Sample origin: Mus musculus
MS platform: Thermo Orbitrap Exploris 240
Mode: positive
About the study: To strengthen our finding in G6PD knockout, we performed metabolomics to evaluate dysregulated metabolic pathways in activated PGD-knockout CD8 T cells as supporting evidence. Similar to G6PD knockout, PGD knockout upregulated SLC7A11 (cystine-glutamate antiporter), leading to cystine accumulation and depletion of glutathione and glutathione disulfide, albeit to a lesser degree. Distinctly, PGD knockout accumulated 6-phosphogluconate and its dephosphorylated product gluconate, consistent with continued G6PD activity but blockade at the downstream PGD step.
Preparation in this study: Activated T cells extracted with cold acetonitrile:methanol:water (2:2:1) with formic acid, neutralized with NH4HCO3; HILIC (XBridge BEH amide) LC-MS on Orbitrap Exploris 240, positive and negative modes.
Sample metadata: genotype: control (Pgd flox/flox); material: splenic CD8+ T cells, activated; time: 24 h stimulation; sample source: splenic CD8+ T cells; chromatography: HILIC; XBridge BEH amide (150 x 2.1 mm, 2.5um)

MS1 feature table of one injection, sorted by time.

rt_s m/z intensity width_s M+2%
419 446.054 3.3e5 16 52
419 391.053 2.8e5 20 -
419 393.050 2.6e5 21 -
419 444.057 2.6e5 15 -
419 232.044 2.1e5 16 -
419 499.056 2.1e5 28 -
419 870.080 1.9e5 39 -
419 418.553 1.9e5 15 -
419 419.552 1.9e5 16 -
419 289.041 1.6e5 15 -
419 712.568 1.5e5 13 -
419 420.550 1.4e5 15 -
419 417.555 1.4e5 18 -
419 714.565 1.4e5 14 40
419 445.055 1.3e5 17 -
419 150.112 1.1e5 10 -
419 234.041 1.0e5 16 -
419 711.570 9.9e4 14 -
419 605.062 9.5e4 28 106
419 873.575 8.7e4 14 -
419 869.082 8.6e4 26 -
419 872.576 8.1e4 14 -
419 194.070 7.7e4 15 -
419 442.059 7.7e4 16 -
419 551.561 6.6e4 15 -
419 450.048 6.5e4 14 -
419 416.556 6.4e4 14 -
419 871.578 5.7e4 14 -
419 178.040 4.4e4 16 -
419 658.067 3.8e4 16 -
419 868.084 3.7e4 21 -
419 604.064 3.6e4 17 -
421 873.076 6.4e5 28 -
421 143.064 1.9e5 18 -
421 545.207 1.6e5 13 -
421 497.059 1.6e5 26 -
421 344.041 1.3e5 15 -
421 713.566 1.3e5 35 -
421 302.196 1.1e5 11 -
421 183.034 1.0e5 17 -
421 552.559 9.3e4 15 -
421 554.556 7.3e4 15 -
421 715.021 4.2e4 12 -
421 180.037 4.2e4 16 -
422 202.078 6.6e5 28 -
422 171.043 1.6e5 12 -
422 126.022 3.8e4 12 -
423 130.050 5.2e4 16 -
423 343.005 3.8e4 29 -
424 482.141 4.1e4 15 -
424 140.143 3.7e4 8 -
425 354.120 6.3e4 23 -
425 183.996 5.6e4 29 -
425 181.999 5.5e4 29 -
426 154.017 8.8e4 12 -
426 687.217 5.0e4 20 -
431 263.096 4.2e5 10 3
431 136.048 3.5e5 10 -
431 550.162 5.9e4 8 -
432 268.104 7.7e4 10 -
432 176.164 6.9e4 10 -
434 146.117 4.6e4 9 -
436 195.093 4.2e4 11 -
438 249.107 2.3e5 12 -
438 152.022 2.0e5 12 -
438 371.167 7.4e4 12 -
438 194.006 5.0e4 12 -
438 149.023 4.9e4 31 -
438 182.190 3.9e4 14 -
440 172.119 4.3e5 14 -
440 166.072 1.1e5 12 -
440 141.999 4.2e4 14 -
441 392.246 2.0e5 191 -
441 298.186 3.6e4 25 -
443 128.953 1.6e5 9 -
443 260.185 1.1e5 15 -
443 146.980 1.0e5 12 -
443 137.045 4.5e4 12 -
443 192.138 3.8e4 16 -
443 156.138 3.7e4 7 -
445 274.106 1.1e5 25 26
445 231.047 4.7e4 20 -
445 454.110 4.2e4 18 -
446 210.133 6.0e4 18 -
448 128.953 2.0e5 8 -
448 144.927 5.8e4 9 -
450 157.084 2.5e5 15 -
450 146.980 1.6e5 6 -
453 146.027 1.3e5 23 -
454 260.973 6.6e4 16 -
454 197.128 3.9e4 16 -
456 186.185 2.4e5 13 -
456 239.001 4.7e4 23 -
457 290.123 1.6e5 16 -
457 348.176 1.4e5 16 -
458 203.015 7.3e5 14 -
458 383.041 1.8e5 12 -
458 133.086 1.7e5 16 -
458 159.051 1.5e5 12 -
458 218.989 9.5e4 14 -
458 312.105 7.1e4 13 -
458 238.992 7.1e4 12 -
458 534.121 4.2e4 18 -
458 399.014 3.8e4 12 -
458 476.976 3.8e4 12 -
460 181.033 5.7e5 10 -
460 158.154 3.8e5 29 -
460 139.123 2.1e5 7 -
460 146.980 1.8e5 10 -
460 361.059 1.8e5 12 -
460 197.007 5.1e4 10 -
460 224.997 3.6e4 16 -
461 173.078 1.7e5 50 -
461 555.124 4.0e4 12 -
464 144.982 4.7e5 16 -
464 137.068 3.4e5 6 -
464 187.144 2.1e5 19 -
464 189.073 6.8e4 16 -
471 137.068 5.8e5 6 -
471 294.227 6.9e4 22 -
471 216.113 6.9e4 8 -
471 508.290 5.4e4 8 -
473 161.038 7.0e5 25 3
473 157.084 3.3e5 39 -
473 139.123 2.5e5 14 -
474 286.151 4.1e5 15 4
474 228.098 1.5e5 14 -
474 250.080 1.3e5 15 -
474 455.188 4.0e4 10 -
475 178.133 4.9e4 10 -
477 144.982 5.4e5 13 -
477 128.953 2.9e5 15 -
480 179.035 1.8e5 22 -
482 145.047 1.2e5 18 -
482 144.927 8.1e4 25 -
485 122.096 3.4e5 9 -
485 265.071 1.7e5 10 -
486 144.982 5.8e5 20 -
486 146.980 2.5e5 38 -
486 164.056 4.4e4 15 -
486 233.914 3.7e4 40 -
487 419.062 1.3e5 15 -
487 180.138 8.3e4 12 -
487 146.117 7.6e4 14 -
487 258.054 4.6e4 20 -
487 435.036 3.6e4 16 -
488 184.181 1.9e5 114 -
488 324.184 8.6e4 70 -
488 186.038 3.6e4 12 -
489 151.096 6.5e5 48 -
489 339.133 3.3e5 12 5
489 178.159 1.4e5 15 -
489 294.173 6.9e4 36 -
489 506.278 5.0e4 31 -
489 158.137 4.0e4 18 -
490 305.163 3.7e5 12 5
490 397.080 3.1e5 17 5
490 122.081 1.7e5 48 -
490 186.221 1.3e5 18 -
490 379.070 1.3e5 18 -
490 212.149 1.1e5 17 -
490 121.966 1.0e5 18 -
490 348.177 9.6e4 25 -
490 304.166 9.3e4 10 -
490 395.195 5.9e4 27 -
490 310.168 5.4e4 51 -
490 127.098 5.3e4 12 -
490 297.063 5.1e4 13 -
490 152.128 5.0e4 21 -
490 207.159 4.7e4 18 -
490 180.102 4.1e4 18 -
490 191.164 3.6e4 20 -
491 133.086 2.6e5 41 -
491 135.101 1.1e5 16 -
491 177.112 8.1e4 21 -
491 413.054 6.6e4 17 -
491 196.154 6.6e4 17 -
491 353.097 5.6e4 11 -
491 168.123 5.3e4 17 -
491 731.179 5.3e4 12 -
491 446.259 5.1e4 13 -
491 335.088 5.0e4 17 -
491 182.056 4.4e4 8 -
491 324.158 4.3e4 28 -
491 281.048 4.2e4 11 -
491 123.964 4.1e4 17 -
491 172.097 3.8e4 9 -
492 122.096 3.6e5 17 -
492 381.112 1.7e5 9 -
492 210.196 1.2e5 15 -
492 185.165 1.2e5 18 -
492 402.233 1.1e5 11 -
492 159.149 1.1e5 26 -
492 370.041 1.0e5 14 45
492 190.143 7.3e4 44 -
492 358.091 6.1e4 20 -
492 359.124 5.2e4 14 -
492 373.062 4.7e4 19 -
492 452.221 3.7e4 9 -
492 152.100 3.7e4 16 -
